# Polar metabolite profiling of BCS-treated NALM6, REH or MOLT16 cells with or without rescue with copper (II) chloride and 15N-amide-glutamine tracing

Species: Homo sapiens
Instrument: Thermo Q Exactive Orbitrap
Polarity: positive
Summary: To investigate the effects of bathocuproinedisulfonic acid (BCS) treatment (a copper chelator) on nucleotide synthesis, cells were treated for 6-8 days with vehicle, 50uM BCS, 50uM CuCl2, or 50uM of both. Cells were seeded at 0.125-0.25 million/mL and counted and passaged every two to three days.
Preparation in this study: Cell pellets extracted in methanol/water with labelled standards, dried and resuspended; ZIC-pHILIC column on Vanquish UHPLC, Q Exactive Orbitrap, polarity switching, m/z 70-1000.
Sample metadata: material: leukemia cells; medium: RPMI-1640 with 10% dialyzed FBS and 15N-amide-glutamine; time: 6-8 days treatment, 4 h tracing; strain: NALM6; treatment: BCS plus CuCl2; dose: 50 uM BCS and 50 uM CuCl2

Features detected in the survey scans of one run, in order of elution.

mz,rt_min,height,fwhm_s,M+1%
217.082,10.33,1.2e5,45,-
223.092,10.33,1.2e5,57,-
253.066,10.33,1.1e5,12,-
329.047,10.33,1.1e5,20,-
127.050,10.33,1.0e5,48,-
215.016,10.35,7.7e5,13,-
132.029,10.35,7.6e5,15,-
175.024,10.35,7.1e5,12,-
131.034,10.35,6.9e5,26,-
235.092,10.35,6.3e5,17,-
228.195,10.35,5.9e5,483,-
324.091,10.35,5.6e5,28,-
360.112,10.35,5.4e5,16,-
377.081,10.35,5.3e5,26,-
215.066,10.35,4.9e5,19,-
178.071,10.35,4.1e5,35,-
358.097,10.35,4.0e5,23,-
425.053,10.35,3.7e5,13,-
216.050,10.35,3.5e5,10,-
351.102,10.35,3.4e5,23,-
757.082,10.35,3.2e5,13,38
451.119,10.35,3.2e5,22,-
258.060,10.35,3.1e5,26,-
173.056,10.35,3.0e5,22,-
462.054,10.35,3.0e5,16,-
307.065,10.35,2.9e5,10,-
126.019,10.35,2.8e5,15,-
214.091,10.35,2.8e5,205,-
249.000,10.35,2.8e5,13,-
420.097,10.35,2.8e5,10,-
444.043,10.35,2.5e5,16,-
144.029,10.35,2.1e5,19,-
432.042,10.35,2.0e5,13,-
415.027,10.35,1.9e5,15,-
467.009,10.35,1.8e5,20,-
279.090,10.35,1.8e5,32,-
148.056,10.35,1.7e5,15,-
452.103,10.35,1.6e5,20,-
532.115,10.35,1.5e5,10,-
473.031,10.35,1.5e5,20,-
360.091,10.35,1.5e5,28,-
301.052,10.35,1.4e5,47,-
277.138,10.35,1.3e5,9,-
334.088,10.35,1.3e5,23,-
227.066,10.35,1.2e5,13,-
380.117,10.35,1.2e5,23,-
190.108,10.35,1.1e5,102,-
170.045,10.35,1.1e5,16,-
433.038,10.38,7.6e5,16,16
266.086,10.38,6.5e5,41,-
410.072,10.38,6.0e5,17,-
203.067,10.38,5.6e5,31,-
308.096,10.38,4.6e5,45,-
491.090,10.38,4.3e5,26,-
155.045,10.38,2.8e5,13,-
344.057,10.38,2.7e5,37,-
356.128,10.38,2.6e5,17,-
162.040,10.38,2.6e5,29,-
255.008,10.38,2.5e5,26,-
148.054,10.38,2.5e5,13,-
316.065,10.38,2.2e5,20,-
194.066,10.38,2.2e5,36,-
259.055,10.38,2.1e5,23,-
450.053,10.38,2.1e5,10,-
277.066,10.38,2.1e5,20,-
286.054,10.38,1.8e5,25,-
245.065,10.38,1.6e5,44,-
248.123,10.38,1.5e5,26,-
342.101,10.38,1.5e5,49,-
236.124,10.38,1.5e5,16,-
290.240,10.38,1.4e5,541,-
153.066,10.38,1.2e5,26,-
416.081,10.38,1.2e5,20,-
134.118,10.38,1.2e5,23,-
400.118,10.38,1.2e5,6,-
197.006,10.38,1.2e5,12,-
197.045,10.38,9.8e4,20,-
451.049,10.40,8.0e5,16,-
392.286,10.40,6.8e5,616,-
368.080,10.40,6.2e5,25,-
234.060,10.40,5.8e5,22,-
365.067,10.40,5.6e5,19,-
338.118,10.40,4.9e5,16,-
384.076,10.40,4.7e5,12,-
251.087,10.40,3.8e5,9,-
445.097,10.40,2.9e5,13,-
100.039,10.40,2.2e5,23,-
351.046,10.40,2.1e5,7,-
285.070,10.40,2.0e5,16,-
409.076,10.40,1.8e5,17,-
256.030,10.40,1.8e5,22,-
139.040,10.40,1.8e5,12,-
371.059,10.40,1.7e5,16,-
200.056,10.40,1.7e5,29,-
405.112,10.40,1.6e5,18,-
312.091,10.40,1.5e5,45,-
449.013,10.40,1.5e5,15,-
229.022,10.40,1.3e5,7,-
172.024,10.40,1.3e5,9,-
323.059,10.40,1.2e5,25,-
410.128,10.40,1.1e5,26,-
172.142,10.40,9.3e4,313,-
332.060,10.42,6.6e5,25,-
248.076,10.42,6.3e5,23,-
340.086,10.42,4.5e5,22,-
260.076,10.42,4.2e5,37,-
232.042,10.42,4.1e5,44,-
305.049,10.42,2.6e5,19,-
274.055,10.42,2.4e5,20,-
309.092,10.42,2.3e5,26,-
354.101,10.42,2.3e5,38,-
242.066,10.42,2.3e5,32,-
295.112,10.42,2.1e5,22,-
249.045,10.42,1.8e5,15,-
415.118,10.42,1.5e5,22,-
182.045,10.42,1.5e5,20,-
186.063,10.42,1.4e5,10,-
118.050,10.42,1.4e5,31,-
167.034,10.42,1.3e5,25,-
406.096,10.42,1.3e5,34,-
270.102,10.42,1.2e5,88,-
128.071,10.42,1.2e5,28,-
192.087,10.42,1.1e5,12,-
382.108,10.42,1.1e5,12,-
409.108,10.42,1.0e5,16,-
449.103,10.42,9.8e4,13,-
136.040,10.42,8.8e4,30,-
129.066,10.42,8.7e4,10,-
171.113,10.45,7.6e5,112,-
206.066,10.45,7.0e5,23,-
390.063,10.45,6.5e5,29,18
290.086,10.45,4.7e5,20,-
307.076,10.45,4.2e5,18,-
353.106,10.45,2.4e5,38,-
289.054,10.45,1.8e5,20,-
449.090,10.45,1.6e5,16,-
345.041,10.45,1.4e5,31,-
680.474,10.45,1.1e5,71,-
224.055,10.45,1.1e5,21,-
158.045,10.47,7.9e5,13,-
221.077,10.47,6.7e5,34,-
288.070,10.47,5.9e5,16,-
363.053,10.47,5.4e5,20,-
273.071,10.47,5.3e5,15,-
247.055,10.47,5.1e5,18,-
141.018,10.47,4.9e5,16,-
399.249,10.47,2.7e5,561,-
367.096,10.47,2.4e5,54,-
140.034,10.47,2.0e5,29,-
378.101,10.47,2.0e5,44,-
394.107,10.47,1.7e5,10,-
275.075,10.47,1.6e5,35,-
421.108,10.47,1.6e5,16,-
364.086,10.47,1.6e5,29,-
189.054,10.47,1.4e5,9,-
143.045,10.47,1.4e5,25,-
385.036,10.47,1.1e5,10,-
320.096,10.47,1.1e5,16,-
332.044,10.47,1.0e5,21,-
246.000,10.47,9.8e4,41,-
186.040,10.50,5.5e5,12,-
262.102,10.50,4.6e5,20,-
339.102,10.50,4.6e5,41,-
160.061,10.50,4.4e5,38,-
444.078,10.50,4.2e5,13,-
169.013,10.50,2.9e5,13,-
187.022,10.50,2.1e5,16,-
426.068,10.50,2.1e5,12,-
250.055,10.50,1.4e5,13,-
236.102,10.50,1.4e5,15,-
191.019,10.50,1.3e5,6,-
336.999,10.50,1.2e5,13,-
571.124,10.50,1.0e5,7,-
449.034,10.52,3.2e5,13,-
167.082,10.52,2.2e5,138,-
441.035,10.52,1.4e5,12,-
460.038,10.52,1.1e5,7,-
246.984,10.55,6.3e5,15,-
268.102,10.55,2.1e5,45,-
439.019,10.55,1.8e5,10,-
261.060,10.55,1.6e5,53,-
102.128,10.55,1.3e5,165,-
171.040,10.55,1.2e5,25,-
397.107,10.55,8.8e4,13,-
244.045,10.57,4.9e5,16,-
277.102,10.57,3.6e5,12,-
475.094,10.57,2.2e5,43,-
414.076,10.57,1.3e5,13,-
238.092,10.57,1.2e5,15,-
103.058,10.57,1.1e5,50,-
113.071,10.57,7.1e4,24,-
264.071,10.59,6.2e5,37,-
461.015,10.59,2.0e5,13,-
232.140,10.59,1.2e5,15,-
721.503,10.59,1.1e5,73,-
229.199,10.59,9.7e4,175,-
242.175,10.59,8.7e4,497,-
224.977,10.59,7.9e4,13,-
513.977,10.59,6.9e4,9,-
347.057,10.62,3.5e5,18,-
